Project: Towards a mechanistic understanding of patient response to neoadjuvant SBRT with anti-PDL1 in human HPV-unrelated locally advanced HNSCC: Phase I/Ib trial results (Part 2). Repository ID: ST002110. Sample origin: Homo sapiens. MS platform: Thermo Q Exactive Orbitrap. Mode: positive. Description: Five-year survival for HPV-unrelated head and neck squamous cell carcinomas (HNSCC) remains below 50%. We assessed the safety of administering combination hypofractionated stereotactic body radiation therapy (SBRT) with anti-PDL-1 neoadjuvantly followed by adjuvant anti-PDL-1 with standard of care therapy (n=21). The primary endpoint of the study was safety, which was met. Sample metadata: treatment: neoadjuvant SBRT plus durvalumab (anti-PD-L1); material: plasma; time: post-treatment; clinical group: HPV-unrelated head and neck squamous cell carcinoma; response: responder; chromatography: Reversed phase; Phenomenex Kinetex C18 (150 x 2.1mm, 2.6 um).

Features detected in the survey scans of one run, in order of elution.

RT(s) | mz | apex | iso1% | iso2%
45 | 263.087 | 1.7e5 | - | -
45 | 417.962 | 1.4e5 | - | -
45 | 207.149 | 1.2e5 | - | -
45 | 713.066 | 1.1e5 | - | -
45 | 198.010 | 9.6e4 | - | -
45 | 168.960 | 9.0e4 | - | -
45 | 301.141 | 8.7e4 | - | -
45 | 181.999 | 8.2e4 | - | -
45 | 683.066 | 7.1e4 | - | -
45 | 173.916 | 6.2e4 | - | -
45 | 158.981 | 6.0e4 | - | -
45 | 142.086 | 5.6e4 | - | -
45 | 85.078 | 5.5e4 | - | -
45 | 159.083 | 5.1e4 | - | -
45 | 529.089 | 4.6e4 | - | -
45 | 103.058 | 4.4e4 | - | -
45 | 153.033 | 4.4e4 | - | -
46 | 384.994 | 2.8e5 | - | -
46 | 372.993 | 1.9e5 | - | -
46 | 299.105 | 1.4e5 | - | -
46 | 369.041 | 1.3e5 | - | -
46 | 696.058 | 9.3e4 | - | -
46 | 190.050 | 5.2e4 | - | -
46 | 255.232 | 4.7e4 | - | -
46 | 674.076 | 3.4e5 | - | -
46 | 236.095 | 3.1e5 | - | -
46 | 664.088 | 2.8e5 | 51 | -
46 | 94.045 | 2.6e5 | - | -
46 | 663.090 | 2.2e5 | - | -
46 | 146.044 | 2.1e5 | - | -
46 | 108.023 | 1.8e5 | - | -
46 | 233.113 | 1.7e5 | - | -
46 | 318.060 | 1.5e5 | - | -
46 | 248.096 | 1.3e5 | - | -
46 | 974.153 | 1.1e5 | - | -
46 | 140.991 | 9.9e4 | - | -
46 | 676.052 | 8.8e4 | - | -
46 | 921.241 | 8.1e4 | - | -
46 | 933.198 | 7.8e4 | - | -
46 | 169.061 | 5.6e4 | - | -
46 | 73.532 | 5.5e4 | - | -
46 | 610.148 | 5.4e4 | - | -
46 | 127.075 | 4.1e4 | - | -
46 | 99.080 | 4.0e4 | - | -
46 | 88.039 | 3.0e5 | - | -
46 | 952.172 | 2.0e5 | 41 | -
46 | 877.279 | 1.9e5 | - | -
46 | 203.103 | 1.5e5 | - | -
46 | 956.177 | 7.4e4 | - | -
46 | 133.993 | 5.8e4 | - | -
46 | 235.169 | 5.0e4 | - | -
46 | 656.087 | 4.6e4 | - | -
47 | 86.060 | 2.5e5 | - | -
47 | 99.092 | 1.2e5 | - | -
47 | 112.519 | 1.1e5 | - | -
47 | 90.977 | 4.3e4 | - | -
47 | 158.012 | 4.3e4 | - | -
47 | 386.990 | 1.8e5 | - | -
47 | 130.988 | 1.5e5 | - | -
47 | 352.016 | 1.4e5 | - | -
47 | 124.956 | 1.3e5 | - | -
47 | 115.086 | 1.2e5 | - | -
47 | 465.968 | 8.2e4 | - | -
47 | 129.102 | 8.1e4 | - | -
47 | 113.107 | 4.8e4 | - | -
47 | 103.086 | 4.8e4 | - | -
47 | 124.039 | 3.6e4 | - | -
47 | 143.081 | 3.5e5 | - | -
47 | 133.032 | 2.3e5 | - | -
47 | 210.009 | 2.2e5 | - | -
47 | 123.055 | 2.0e5 | - | -
47 | 177.087 | 1.8e5 | - | -
47 | 168.982 | 1.8e5 | - | -
47 | 217.979 | 1.6e5 | - | -
47 | 155.003 | 1.0e5 | - | -
47 | 192.050 | 8.5e4 | - | -
47 | 102.535 | 7.6e4 | - | -
47 | 140.068 | 5.7e4 | - | -
47 | 121.023 | 3.9e4 | - | -
47 | 90.507 | 2.8e5 | - | -
47 | 634.104 | 1.0e5 | - | -
47 | 386.972 | 7.2e4 | - | -
47 | 123.532 | 6.0e4 | - | -
47 | 736.076 | 4.9e4 | - | -
47 | 127.086 | 3.1e4 | - | -
48 | 135.003 | 1.4e5 | - | -
48 | 676.075 | 8.9e4 | - | -
48 | 176.055 | 5.5e4 | - | -
48 | 111.092 | 5.0e4 | - | -
48 | 90.091 | 4.9e4 | - | -
48 | 643.106 | 3.6e5 | 24 | -
48 | 117.102 | 3.3e5 | - | -
48 | 609.145 | 1.9e5 | - | -
48 | 106.520 | 1.5e5 | - | -
48 | 934.197 | 1.3e5 | 62 | -
48 | 132.983 | 7.0e4 | - | -
48 | 388.020 | 7.0e4 | - | -
48 | 72.044 | 6.8e4 | - | -
48 | 98.060 | 6.7e4 | - | -
48 | 171.006 | 6.3e4 | - | -
48 | 901.235 | 6.1e4 | - | -
48 | 415.032 | 5.5e4 | - | -
48 | 651.088 | 5.5e4 | - | -
48 | 587.192 | 5.4e4 | - | -
48 | 196.091 | 5.1e4 | - | -
48 | 153.993 | 5.0e4 | - | -
48 | 132.048 | 5.0e4 | - | -
48 | 228.232 | 4.5e4 | - | -
48 | 185.153 | 3.8e4 | - | -
48 | 73.398 | 3.5e4 | - | -
48 | 106.086 | 1.0e5 | - | -
48 | 169.086 | 4.6e4 | - | -
48 | 635.108 | 4.1e4 | - | -
49 | 134.039 | 1.7e5 | - | -
49 | 107.518 | 8.8e4 | - | -
49 | 140.082 | 5.7e4 | - | -
49 | 878.280 | 4.4e4 | - | -
49 | 124.036 | 4.1e4 | - | -
50 | 128.070 | 3.6e4 | - | -
50 | 175.012 | 2.6e5 | - | -
50 | 355.011 | 2.0e5 | - | -
50 | 629.104 | 1.9e5 | 31 | -
50 | 116.107 | 1.6e5 | - | -
50 | 356.009 | 1.4e5 | - | -
50 | 646.102 | 1.2e5 | - | -
50 | 89.071 | 9.2e4 | - | -
50 | 648.101 | 7.8e4 | - | -
50 | 96.515 | 7.2e4 | - | -
50 | 358.996 | 6.9e4 | - | -
50 | 359.007 | 5.5e4 | - | -
50 | 85.078 | 3.8e4 | - | -
50 | 86.060 | 2.4e5 | - | -
50 | 134.117 | 1.2e5 | - | -
50 | 145.097 | 1.0e5 | - | -
50 | 387.990 | 9.6e4 | - | -
50 | 176.010 | 9.0e4 | - | -
50 | 694.019 | 8.4e4 | - | -
50 | 636.104 | 8.2e4 | - | -
50 | 647.102 | 7.9e4 | - | -
50 | 186.993 | 7.8e4 | - | -
50 | 172.004 | 7.3e4 | - | -
50 | 447.992 | 6.7e4 | - | -
50 | 699.021 | 6.2e4 | - | -
50 | 127.979 | 6.2e4 | - | -
50 | 182.014 | 5.3e4 | - | -
50 | 133.101 | 5.1e4 | - | -
50 | 118.050 | 4.8e4 | - | -
50 | 446.993 | 4.3e4 | - | -
50 | 159.113 | 3.8e4 | - | -
50 | 251.009 | 2.8e4 | - | -
51 | 238.952 | 7.5e4 | - | -
51 | 357.008 | 7.4e4 | - | -
51 | 131.985 | 7.3e4 | - | -
51 | 174.012 | 6.2e4 | - | -
51 | 932.196 | 5.1e4 | - | -
51 | 182.029 | 4.3e4 | - | -
51 | 220.051 | 3.5e4 | - | -
51 | 179.093 | 5.0e4 | - | -
51 | 127.964 | 3.8e4 | - | -
51 | 158.081 | 3.4e4 | - | -
51 | 129.980 | 9.2e4 | - | -
51 | 101.011 | 5.5e4 | - | -
52 | 130.978 | 1.3e5 | - | -
52 | 538.035 | 5.3e4 | - | -
52 | 159.083 | 4.2e4 | - | -
52 | 131.081 | 3.7e5 | - | -
52 | 302.019 | 3.2e5 | - | -
52 | 219.047 | 2.9e5 | - | -
52 | 229.012 | 2.7e5 | - | -
52 | 229.154 | 2.5e5 | - | -
52 | 123.044 | 2.5e5 | - | -
52 | 133.032 | 2.4e5 | - | -
52 | 363.036 | 2.2e5 | - | -
52 | 695.017 | 2.1e5 | 36 | -
52 | 443.985 | 1.8e5 | - | -
52 | 147.044 | 1.5e5 | - | -
52 | 96.044 | 1.5e5 | - | -
52 | 187.985 | 1.5e5 | - | -
52 | 353.009 | 1.2e5 | - | -
52 | 205.029 | 1.1e5 | - | -
52 | 192.069 | 1.1e5 | - | -
52 | 202.118 | 9.9e4 | - | -
52 | 141.091 | 8.3e4 | - | -
52 | 176.983 | 8.2e4 | - | -
52 | 231.007 | 8.1e4 | - | -
52 | 193.034 | 7.9e4 | - | -
52 | 289.981 | 7.9e4 | - | -
52 | 87.055 | 7.2e4 | - | -
52 | 85.065 | 6.8e4 | - | -
52 | 290.977 | 6.5e4 | - | -
52 | 230.009 | 6.4e4 | - | -
52 | 246.055 | 6.4e4 | - | -
52 | 120.102 | 6.3e4 | - | -
52 | 148.988 | 6.2e4 | - | -
52 | 174.034 | 6.0e4 | - | -
52 | 305.018 | 5.9e4 | - | -
52 | 216.018 | 5.8e4 | - | -
52 | 175.024 | 5.7e4 | - | -
52 | 175.985 | 5.4e4 | - | -
52 | 675.078 | 5.2e4 | - | -
